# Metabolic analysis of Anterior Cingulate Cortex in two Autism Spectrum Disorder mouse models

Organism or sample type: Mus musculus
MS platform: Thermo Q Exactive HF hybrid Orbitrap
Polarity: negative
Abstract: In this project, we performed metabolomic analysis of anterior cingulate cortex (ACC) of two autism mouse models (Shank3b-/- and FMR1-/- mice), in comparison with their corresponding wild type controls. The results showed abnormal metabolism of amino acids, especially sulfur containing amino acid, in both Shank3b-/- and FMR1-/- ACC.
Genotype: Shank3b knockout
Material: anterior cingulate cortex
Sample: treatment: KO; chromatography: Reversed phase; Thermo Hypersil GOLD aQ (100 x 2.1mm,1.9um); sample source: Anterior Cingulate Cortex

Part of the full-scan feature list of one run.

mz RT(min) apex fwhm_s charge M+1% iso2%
163.0403 14.79 2.6e5 7 - - -
177.0166 14.79 2.4e5 5 - - -
218.9586 14.79 2.4e5 6 - - -
632.3570 14.79 2.3e5 7 - - -
244.9549 14.79 2.3e5 7 - - -
664.4213 14.79 2.2e5 7 - - -
374.2404 14.79 2.1e5 4 - - -
176.0203 14.79 1.9e5 7 - - -
157.0874 14.79 1.8e5 5 - - -
149.0245 14.79 1.8e5 7 - - -
231.0509 14.79 1.7e5 5 - - -
626.2786 14.80 1.1e6 8 1 44 -
530.3026 14.80 8.8e5 4 - - -
445.2407 14.80 3.8e5 3 - - -
444.2445 14.80 3.6e5 3 - - -
488.2514 14.80 3.3e5 4 - - -
203.9465 14.80 3.2e5 4 - - -
419.2442 14.80 3.2e5 4 - - -
576.3316 14.80 2.1e5 3 - - -
118.9272 14.80 2.0e5 8 - - -
269.2490 14.81 5.1e5 4 - - -
1245.8994 14.83 8.1e5 4 1 59 -
554.5161 14.83 6.6e5 5 - - -
298.2756 14.83 5.7e5 3 - - -
114.9345 14.83 4.6e5 10 - - -
881.6231 14.84 1.1e6 6 - - -
411.2741 14.84 1.1e6 5 - - -
433.1927 14.84 9.8e5 7 - - -
284.2685 14.84 6.7e5 16 - - -
868.6005 14.84 5.1e5 17 - - -
105.0176 14.84 4.8e5 6 - - -
641.4650 14.85 1.3e6 5 1 50 -
1062.8110 14.85 1.1e6 6 1 63 -
882.6252 14.85 1.0e6 5 1 51 -
542.4667 14.85 7.6e5 7 - - -
583.4722 14.85 6.9e5 5 - - -
552.3320 14.85 6.1e5 7 - - -
255.9063 14.85 6.0e5 4 - - -
727.4513 14.85 5.9e5 5 - - -
388.2545 14.85 5.7e5 7 - - -
307.0427 14.85 5.0e5 10 - - -
1013.7980 14.85 4.9e5 6 1 72 -
374.2769 14.85 4.3e5 5 - - -
649.4736 14.87 1.3e6 7 1 57 -
823.6347 14.87 1.1e6 5 - - -
355.1593 14.87 1.1e6 5 - - -
627.4152 14.87 1.1e6 6 - - -
305.1487 14.87 6.8e5 7 - - -
375.2737 14.87 8.9e5 7 - - -
389.2511 14.87 8.3e5 8 - - -
635.4566 14.88 5.7e5 7 - - -
417.2417 14.89 1.1e6 3 - - -
256.6659 14.89 7.9e5 7 - - -
585.5112 14.89 7.0e5 2 - - -
489.2783 14.89 4.8e5 4 - - -
548.4077 14.89 3.9e5 5 - - -
205.0872 14.89 5.9e5 39 - - -
1012.7967 14.89 5.3e5 8 - - -
566.3475 14.91 1.1e6 5 - - -
537.4899 14.91 9.4e5 4 - - -
349.2241 14.91 5.4e5 19 - - -
556.3189 14.91 5.4e5 4 - - -
241.2178 14.91 4.0e5 4 - - -
917.9813 14.91 3.9e5 4 - - -
398.2304 14.91 3.8e5 3 - - -
930.4997 14.91 2.7e5 3 - - -
652.2938 14.93 7.0e5 4 1 43 -
324.2911 14.93 4.9e5 3 - - -
145.0914 14.93 4.8e5 4 - - -
841.5795 14.93 4.4e5 4 - - -
819.5957 14.93 3.4e5 4 - - -
384.3126 14.94 9.8e5 4 - - -
630.3792 14.94 9.0e5 5 - - -
325.2755 14.94 6.1e5 3 - - -
640.3999 14.94 4.0e5 7 - - -
794.5732 14.96 8.8e5 17 - - -
729.3852 14.96 7.7e5 4 - - -
679.4466 14.96 7.4e5 6 - - -
606.5479 14.96 7.0e5 4 - - -
392.2351 14.96 5.2e5 4 - - -
675.4891 14.96 1.2e6 6 - - -
680.4458 14.96 1.0e6 6 1 58 -
676.4912 14.96 9.5e5 4 - - -
1088.8270 14.96 7.7e5 6 - - -
753.4674 14.96 5.6e5 6 1 59 -
636.3531 14.96 4.9e5 8 - - -
852.6101 14.96 3.8e5 7 - - -
342.2712 14.98 1.2e6 5 - - -
401.2898 14.98 7.8e5 8 - - -
100.9262 14.98 7.2e5 11 - - -
391.2533 14.98 6.1e5 7 - - -
114.1855 14.98 2.8e5 4 - - -
277.9908 14.99 5.7e5 5 - - -
218.9588 14.99 5.2e5 8 - - -
284.5638 14.99 5.0e5 7 - - -
283.9149 14.99 4.6e5 5 - - -
757.3344 14.99 3.7e5 13 - - -
115.9435 14.99 3.6e5 17 - - -
117.9254 14.99 3.1e5 12 - - -
112.0521 14.99 3.1e5 26 - - -
101.1487 14.99 2.7e5 8 - - -
459.2741 14.99 1.2e6 5 - - -
216.0388 14.99 1.0e6 6 - - -
260.0464 14.99 9.7e5 4 - - -
454.1962 14.99 9.6e5 3 - - -
136.8921 14.99 6.8e5 59 - - -
444.2447 14.99 6.6e5 9 - - -
191.0714 14.99 6.2e5 10 - - -
176.0203 14.99 6.1e5 5 - - -
209.0430 14.99 5.9e5 3 - - -
277.0516 14.99 5.7e5 5 - - -
1089.8318 14.99 5.5e5 6 - - -
1038.8138 14.99 5.3e5 7 1 73 -
208.0468 14.99 4.8e5 4 - - -
531.2971 14.99 4.6e5 3 - - -
631.4820 14.99 4.3e5 5 - - -
901.6821 15.00 1.3e6 5 - - -
413.2718 15.00 1.3e6 4 - - -
443.2819 15.00 1.1e6 3 - - -
305.0493 15.00 1.1e6 5 - - -
458.2768 15.00 9.9e5 3 - - -
174.9516 15.00 9.3e5 6 - - -
442.2847 15.00 9.1e5 3 - - -
244.9551 15.00 8.8e5 6 - - -
307.0430 15.00 7.4e5 4 - - -
445.2768 15.00 6.9e5 3 - - -
265.0305 15.00 6.0e5 4 - - -
234.0429 15.00 5.6e5 5 - - -
646.4300 15.00 5.3e5 2 - - -
190.0753 15.00 5.2e5 12 - - -
889.7271 15.00 4.8e5 6 - - -
145.0297 15.00 4.7e5 4 - - -
132.0134 15.00 4.6e5 6 - - -
479.1413 15.00 4.5e5 5 - - -
530.3004 15.00 4.5e5 4 - - -
795.5758 15.00 4.3e5 14 - - -
223.0191 15.00 4.1e5 10 - - -
229.9427 15.00 3.8e5 6 - - -
141.9290 15.00 3.7e5 22 - - -
165.0359 15.00 3.5e5 4 - - -
196.0264 15.00 3.5e5 6 - - -
164.0394 15.00 3.4e5 4 - - -
661.3598 15.00 2.9e5 5 - - -
175.0209 15.00 2.8e5 6 - - -
101.9245 15.00 1.7e5 12 - - -
306.0465 15.01 1.2e6 6 - - -
152.0196 15.01 1.1e6 5 - - -
159.9396 15.01 1.1e6 12 - - -
264.0340 15.01 8.8e5 5 - - -
231.0506 15.01 8.7e5 5 - - -
133.0096 15.01 7.3e5 5 - - -
177.0167 15.01 7.0e5 5 - - -
194.0309 15.01 6.1e5 6 - - -
613.5222 15.01 6.0e5 3 - - -
238.0378 15.01 5.2e5 4 - - -
380.1917 15.01 4.8e5 4 - - -
118.9271 15.01 3.5e5 5 - - -
158.9394 15.03 1.0e6 6 - - -
464.2860 15.03 9.9e5 4 - - -
459.2953 15.03 8.6e5 6 - - -
667.4813 15.03 6.5e5 7 - - -
230.9395 15.03 6.3e5 4 - - -
275.0578 15.03 5.5e5 3 - - -
195.0272 15.03 5.5e5 5 - - -
114.9344 15.03 4.7e5 9 - - -
381.1604 15.03 3.6e5 3 - - -
200.8593 15.05 1.0e6 7 - - -
531.2316 15.05 9.2e5 8 1 46 15
437.2897 15.05 7.3e5 4 - - -
101.9341 15.05 4.8e5 9 - - -
304.0524 15.05 3.2e5 3 - - -
383.2102 15.05 2.3e5 20 - - -
338.2169 15.06 5.1e5 6 - - -
546.2828 15.06 3.0e5 4 - - -
568.3632 15.06 2.9e5 6 - - -
131.9448 15.06 2.9e5 16 - - -
115.8997 15.06 2.8e5 11 - - -
299.2596 15.06 2.6e5 15 - - -
323.1888 15.06 1.7e5 19 - - -
622.3732 15.06 1.6e5 4 - - -
759.3351 15.06 1.3e5 4 - - -
415.1830 15.06 1.2e5 15 - - -
580.3271 15.08 5.5e5 6 - - -
511.3056 15.08 4.6e5 5 - - -
641.2406 15.08 4.0e5 6 - - -
485.2257 15.08 3.2e5 6 - - -
394.2352 15.08 2.1e5 9 - - -
367.3590 15.08 2.1e5 7 - - -
257.2400 15.08 1.7e5 11 - - -
322.1953 15.08 1.4e5 13 - - -
255.3074 15.08 1.1e5 14 - - -
606.3795 15.09 4.3e5 6 1 36 -
241.2180 15.09 2.5e5 92 - - -
676.3842 15.09 1.9e5 6 - - -
868.6038 15.09 1.7e5 18 - - -
640.2425 15.09 1.6e5 5 - - -
333.2268 15.09 1.1e5 13 - - -
392.2356 15.09 1.1e5 7 - - -
451.2554 15.09 1.1e5 7 - - -
602.3476 15.09 1.0e5 4 - - -
433.3337 15.09 1.0e5 4 - - -
409.2460 15.11 8.1e5 10 1 24 -
346.2476 15.11 3.4e5 16 - - -
319.2649 15.11 2.9e5 5 - - -
287.2224 15.11 2.1e5 19 - - -
736.4066 15.11 2.0e5 7 - - -
747.4984 15.11 1.7e5 11 - - -
774.5449 15.11 1.4e5 11 - - -
363.2405 15.11 1.3e5 9 - - -
778.5633 15.11 1.2e5 13 - - -
634.3383 15.12 2.4e5 7 1 44 -
433.2595 15.12 1.9e5 16 - - -
620.3589 15.12 1.7e5 12 - - -
596.3587 15.14 6.9e5 8 1 32 -
418.2476 15.14 2.0e5 14 - - -
724.5313 15.14 1.7e5 8 1 46 -
652.3860 15.14 1.5e5 6 - - -
453.2905 15.16 8.7e5 6 1 25 -
437.2686 15.16 4.8e5 7 - - -
419.2445 15.16 2.6e5 16 - - -
430.1588 15.16 2.2e5 14 - - -
610.3762 15.16 2.2e5 8 1 36 -
413.2897 15.16 1.8e5 6 - - -
389.2686 15.16 1.6e5 5 - - -
412.2937 15.16 1.1e5 4 - - -
840.5784 15.17 4.0e5 19 1 55 -
115.9232 15.17 2.7e5 12 - - -
407.1907 15.17 1.8e5 4 - - -
120.0782 15.17 1.3e5 3 - - -
502.2927 15.17 1.3e5 3 - - -
320.0616 15.17 1.2e5 13 - - -
325.2759 15.17 1.2e5 6 - - -
162.9314 15.17 1.2e5 19 - - -
115.9261 15.17 1.2e5 13 - - -
236.9777 15.17 1.1e5 16 - - -
342.2480 15.19 7.7e5 7 1 20 -
497.3168 15.19 4.8e5 5 1 27 -
161.9361 15.19 4.4e5 28 - - -
532.2585 15.19 1.7e5 11 - - -
301.2381 15.19 1.5e5 13 - - -
666.4000 15.19 1.3e5 11 - - -
846.6244 15.19 1.2e5 16 - - -
698.4259 15.20 5.0e5 5 - - -
431.1550 15.20 4.9e5 16 - - -
489.2478 15.20 4.1e5 13 1 31 16
546.3215 15.20 3.6e5 10 1 28 -
541.3433 15.20 2.3e5 5 - - -
792.5805 15.20 1.9e5 15 1 59 -
463.2525 15.20 1.8e5 14 - - -
832.6100 15.20 1.8e5 17 - - -
692.4168 15.20 1.8e5 7 - - -
388.2559 15.20 1.5e5 16 - - -
386.1512 15.20 1.4e5 11 - - -
578.3480 15.20 1.4e5 7 - - -
443.0667 15.20 1.3e5 10 - - -
690.5102 15.20 1.3e5 10 - - -
214.8600 15.20 1.2e5 13 - - -
387.1480 15.21 6.4e5 12 1 31 -
786.5314 15.21 5.5e5 20 1 50 -
340.2324 15.21 5.3e5 6 1 23 -
712.4434 15.21 3.3e5 5 1 34 -
148.0283 15.21 2.0e5 15 - - -
680.4167 15.21 1.5e5 5 - - -
379.2287 15.21 1.4e5 12 - - -
674.3690 15.21 1.3e5 7 - - -
533.2555 15.21 1.2e5 11 - - -
620.3940 15.21 1.2e5 5 - - -
407.3542 15.22 7.3e5 7 1 28 -
420.2434 15.22 2.5e5 14 - - -
374.2400 15.22 2.2e5 15 - - -
464.2506 15.22 1.9e5 12 - - -
592.3638 15.22 1.8e5 7 - - -
422.2394 15.22 1.3e5 11 - - -
199.8517 15.22 1.2e5 16 - - -
678.4001 15.22 1.1e5 10 - - -
445.2406 15.24 6.0e5 13 1 40 25
444.2442 15.24 5.9e5 15 - - -
488.2512 15.24 5.3e5 12 - - -
487.2546 15.24 3.1e5 12 - - -
376.2362 15.24 1.9e5 15 - - -
432.1567 15.24 1.7e5 12 - - -
515.3536 15.24 1.5e5 4 - - -
242.1768 15.24 1.4e5 5 - - -
535.3530 15.24 1.4e5 7 - - -
670.4572 15.24 1.3e5 12 - - -
531.2620 15.24 1.2e5 11 - - -
660.3903 15.24 1.1e5 6 - - -
564.3322 15.25 1.5e5 6 - - -
349.2416 15.25 1.2e5 5 - - -
208.9221 15.25 1.1e5 16 - - -
744.5575 15.27 1.2e6 12 1 45 15
375.2365 15.27 3.0e5 14 - - -
585.4328 15.27 2.6e5 6 - - -
421.2398 15.27 2.4e5 14 - - -
590.3478 15.27 1.5e5 5 - - -
378.2331 15.27 1.5e5 11 - - -
462.2550 15.27 1.4e5 15 - - -
465.2469 15.27 1.4e5 12 1 48 -
345.1385 15.27 1.2e5 8 - - -
820.6033 15.27 1.1e5 14 - - -
917.4815 15.29 1.1e6 18 2 99 -
506.3263 15.29 2.3e5 5 - - -
389.2525 15.29 2.3e5 17 - - -
870.6254 15.29 2.1e5 17 1 58 -
165.0413 15.29 1.9e5 11 - - -
671.4551 15.29 1.3e5 12 - - -
458.2599 15.29 1.2e5 10 - - -
486.2581 15.29 1.1e5 11 - - -
368.2632 15.30 2.9e5 6 - - -
844.6071 15.30 1.7e5 17 1 62 -
713.3806 15.30 1.2e5 16 - - -
297.0475 15.30 1.1e5 15 - - -
202.0390 15.30 1.0e5 11 - - -
383.1901 15.32 1.3e6 9 1 27 -
437.2684 15.32 1.1e6 5 1 28 -
508.3418 15.32 8.5e5 5 1 24 -
598.3744 15.32 7.2e5 5 - - -
568.3631 15.32 3.4e5 5 - - -
898.5098 15.32 2.7e5 14 1 62 -
654.3086 15.32 2.4e5 5 - - -
432.2628 15.32 2.3e5 18 - - -
274.9726 15.32 2.0e5 18 - - -
281.8298 15.32 2.0e5 4 - - -
558.3343 15.32 1.8e5 6 - - -
341.2700 15.32 1.8e5 5 - - -
778.5979 15.32 1.2e5 17 - - -
636.3891 15.33 2.3e5 11 - - -
745.3714 15.35 3.1e5 96 - - -
249.1866 15.35 2.3e5 97 - - -
417.2814 15.35 1.9e5 7 - - -
149.0098 15.35 1.8e5 12 - - -
286.6159 15.35 1.7e5 4 - - -
206.9814 15.35 1.6e5 21 - - -
260.9564 15.35 1.4e5 19 - - -
925.4767 15.35 1.4e5 7 - - -
710.5591 15.35 1.4e5 11 - - -
697.4216 15.35 1.3e5 8 - - -
459.2274 15.36 9.6e5 8 - - -
571.4953 15.36 7.7e5 6 1 46 -
473.1532 15.36 4.6e5 111 - - -
763.3275 15.36 3.3e5 61 - - -
341.2233 15.36 3.1e5 5 - - -
804.5764 15.36 3.0e5 18 - - -
379.2155 15.36 2.7e5 16 - - -
606.4672 15.36 2.6e5 4 - - -
431.2315 15.36 2.3e5 8 - - -
115.9445 15.36 1.8e5 3 - - -
105.0176 15.36 1.7e5 3 - - -
656.4809 15.36 1.7e5 4 - - -
760.5292 15.36 1.6e5 8 - - -
591.4124 15.36 1.5e5 6 - - -
619.4807 15.37 1.2e6 5 1 48 14
284.9349 15.37 1.0e6 5 - - -
284.7142 15.37 9.6e5 5 - - -
281.6095 15.37 9.4e5 7 - - -
281.8245 15.37 9.4e5 4 - - -
460.2259 15.37 8.2e5 7 - - -
677.5052 15.37 7.0e5 4 1 52 24
685.3535 15.37 5.7e5 106 - - -
403.3053 15.37 4.7e5 6 - - -
393.2687 15.37 4.6e5 4 - - -
381.1595 15.37 3.7e5 7 - - -
683.4763 15.37 3.7e5 4 - - -
908.7268 15.37 2.8e5 3 1 67 -
387.2965 15.37 2.5e5 6 - - -
459.1377 15.37 2.2e5 49 - - -
570.4981 15.37 2.2e5 5 - - -
622.3726 15.37 1.4e5 9 - - -
392.2353 15.37 1.3e5 11 - - -
451.2552 15.37 1.3e5 20 - - -
909.6552 15.38 8.4e5 4 1 67 28
344.2861 15.38 7.5e5 4 - - -
461.2240 15.38 4.2e5 7 - - -
605.4641 15.38 3.9e5 7 - - -
402.3087 15.38 3.4e5 7 - - -
684.4761 15.38 3.4e5 4 1 53 -
907.7281 15.38 2.5e5 3 - - -
282.6048 15.38 2.4e5 7 - - -
437.1983 15.38 2.3e5 5 - - -
285.3588 15.38 1.8e5 5 - - -
432.2300 15.38 1.7e5 7 - - -
854.5213 15.38 1.2e5 16 - - -
464.3156 15.39 1.3e6 4 1 22 -
443.2487 15.39 1.2e6 5 - - -
399.3120 15.39 7.9e5 5 - - -
918.9851 15.39 3.0e5 18 - - -
455.2519 15.39 2.5e5 33 - - -
285.9450 15.39 2.0e5 5 - - -
416.2848 15.39 1.9e5 6 - - -
207.0316 15.39 1.2e5 22 - - -
265.2544 15.40 5.7e5 4 - - -
281.6153 15.40 4.4e5 4 - - -
381.2626 15.40 3.9e5 7 - - -
1096.7907 15.40 2.5e5 4 - - -
766.5408 15.40 4.3e5 9 1 43 -
128.9502 15.40 1.2e5 16 - - -
203.0946 15.40 1.1e5 9 - - -
218.9585 15.42 1.9e5 47 - - -
197.6357 15.42 1.4e5 10 - - -
608.3957 15.42 4.7e5 4 1 27 -
